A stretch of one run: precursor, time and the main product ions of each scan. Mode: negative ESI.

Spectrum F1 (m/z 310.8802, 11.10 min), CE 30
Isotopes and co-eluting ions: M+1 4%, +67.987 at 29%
[73.969,0.04]
[100.033,0.03]
[141.082,0.03]
[226.894,0.04]
[254.890,0.59]
[282.851,0.06]
[282.885,1.00]
[310.880,0.30]

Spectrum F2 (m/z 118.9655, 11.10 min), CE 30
[63.525,0.89]
[90.972,1.00]

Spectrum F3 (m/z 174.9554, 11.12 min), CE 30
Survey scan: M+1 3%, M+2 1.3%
[118.966,0.33]
[146.960,1.00]
[174.955,0.05]

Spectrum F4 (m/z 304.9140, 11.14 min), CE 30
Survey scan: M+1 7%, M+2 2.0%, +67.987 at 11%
[118.965,0.03]
[146.961,0.57]
[174.956,1.00]
[304.913,0.03]

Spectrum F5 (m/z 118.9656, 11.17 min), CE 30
[50.707,0.90]
[51.475,0.79]
[63.737,0.70]
[65.998,1.00]
[75.462,0.95]
[90.971,0.96]

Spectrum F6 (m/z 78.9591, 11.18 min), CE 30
[62.964,0.01]
[78.959,1.00]

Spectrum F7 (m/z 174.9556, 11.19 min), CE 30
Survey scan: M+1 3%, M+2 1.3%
[118.966,0.34]
[146.961,1.00]
[174.955,0.05]

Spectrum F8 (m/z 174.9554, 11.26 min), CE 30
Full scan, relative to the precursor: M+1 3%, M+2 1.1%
[118.965,0.33]
[146.960,1.00]
[174.955,0.05]

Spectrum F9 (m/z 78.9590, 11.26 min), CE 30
[64.007,0.01]
[78.959,1.00]

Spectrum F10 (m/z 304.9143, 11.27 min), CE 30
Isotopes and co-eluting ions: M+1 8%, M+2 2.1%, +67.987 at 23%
[55.905,0.02]
[118.965,0.03]
[146.961,0.52]
[174.956,1.00]
[210.014,0.06]
[304.914,0.04]

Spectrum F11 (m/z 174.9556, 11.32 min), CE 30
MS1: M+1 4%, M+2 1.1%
[118.966,0.33]
[146.960,1.00]
[174.955,0.05]

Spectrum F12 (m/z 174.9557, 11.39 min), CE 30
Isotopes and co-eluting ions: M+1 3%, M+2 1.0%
[118.965,0.32]
[146.960,1.00]
[174.955,0.05]

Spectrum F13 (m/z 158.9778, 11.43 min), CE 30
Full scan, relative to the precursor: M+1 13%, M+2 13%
[92.996,0.10]
[102.989,0.65]
[130.983,1.00]
[131.985,0.06]

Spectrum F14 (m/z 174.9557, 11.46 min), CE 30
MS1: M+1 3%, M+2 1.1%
[118.965,0.32]
[146.960,1.00]
[174.955,0.05]

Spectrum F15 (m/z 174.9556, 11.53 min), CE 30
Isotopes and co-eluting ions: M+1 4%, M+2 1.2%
[118.966,0.32]
[146.961,1.00]
[174.956,0.05]

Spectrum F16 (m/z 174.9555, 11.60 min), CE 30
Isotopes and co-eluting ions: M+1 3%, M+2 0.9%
[118.965,0.33]
[146.960,1.00]
[174.955,0.05]

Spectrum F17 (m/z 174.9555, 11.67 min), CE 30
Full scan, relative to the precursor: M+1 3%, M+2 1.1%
[118.966,0.32]
[146.961,1.00]
[174.955,0.05]

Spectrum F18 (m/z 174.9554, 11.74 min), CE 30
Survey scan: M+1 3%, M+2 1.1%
[118.965,0.32]
[146.960,1.00]
[174.955,0.05]

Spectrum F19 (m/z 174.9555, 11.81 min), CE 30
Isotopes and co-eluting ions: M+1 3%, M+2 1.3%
[118.965,0.35]
[146.960,1.00]
[174.955,0.04]

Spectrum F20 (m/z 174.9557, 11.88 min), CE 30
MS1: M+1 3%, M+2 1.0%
[118.965,0.33]
[146.960,1.00]
[174.955,0.05]

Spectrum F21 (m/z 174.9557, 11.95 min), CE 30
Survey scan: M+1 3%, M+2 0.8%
[118.966,0.33]
[146.961,1.00]
[174.956,0.05]

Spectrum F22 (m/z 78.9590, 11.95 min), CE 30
[64.007,0.01]
[78.959,1.00]

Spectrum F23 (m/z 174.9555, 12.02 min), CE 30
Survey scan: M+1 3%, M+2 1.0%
[118.966,0.34]
[146.961,1.00]
[174.956,0.05]

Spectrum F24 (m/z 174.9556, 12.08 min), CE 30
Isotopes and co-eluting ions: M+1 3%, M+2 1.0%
[118.965,0.34]
[146.960,1.00]
[174.955,0.05]

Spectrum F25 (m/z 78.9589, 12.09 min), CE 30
[64.007,0.01]
[78.959,1.00]

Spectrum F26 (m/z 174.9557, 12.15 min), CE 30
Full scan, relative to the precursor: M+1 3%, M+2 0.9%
[118.965,0.30]
[146.960,1.00]
[174.955,0.05]

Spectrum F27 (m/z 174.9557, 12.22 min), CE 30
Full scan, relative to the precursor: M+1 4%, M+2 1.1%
[118.966,0.34]
[146.961,1.00]
[174.955,0.05]

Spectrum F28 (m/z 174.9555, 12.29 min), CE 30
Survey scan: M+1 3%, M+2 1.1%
[118.965,0.29]
[146.960,1.00]
[174.955,0.04]

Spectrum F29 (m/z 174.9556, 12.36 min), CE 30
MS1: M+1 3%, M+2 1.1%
[118.966,0.35]
[146.961,1.00]
[174.955,0.05]

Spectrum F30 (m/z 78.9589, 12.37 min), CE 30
[64.007,0.01]
[78.959,1.00]

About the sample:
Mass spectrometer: Thermo Q Exactive HF hybrid Orbitrap
Study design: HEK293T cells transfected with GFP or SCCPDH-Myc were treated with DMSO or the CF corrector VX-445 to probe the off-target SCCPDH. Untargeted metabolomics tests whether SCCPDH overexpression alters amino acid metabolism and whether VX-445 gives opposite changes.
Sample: run type: pooled QC; chromatography: HILIC; XBridge BEH Amide (100 x 2.1mm,2.5um); material: HEK cells
Title: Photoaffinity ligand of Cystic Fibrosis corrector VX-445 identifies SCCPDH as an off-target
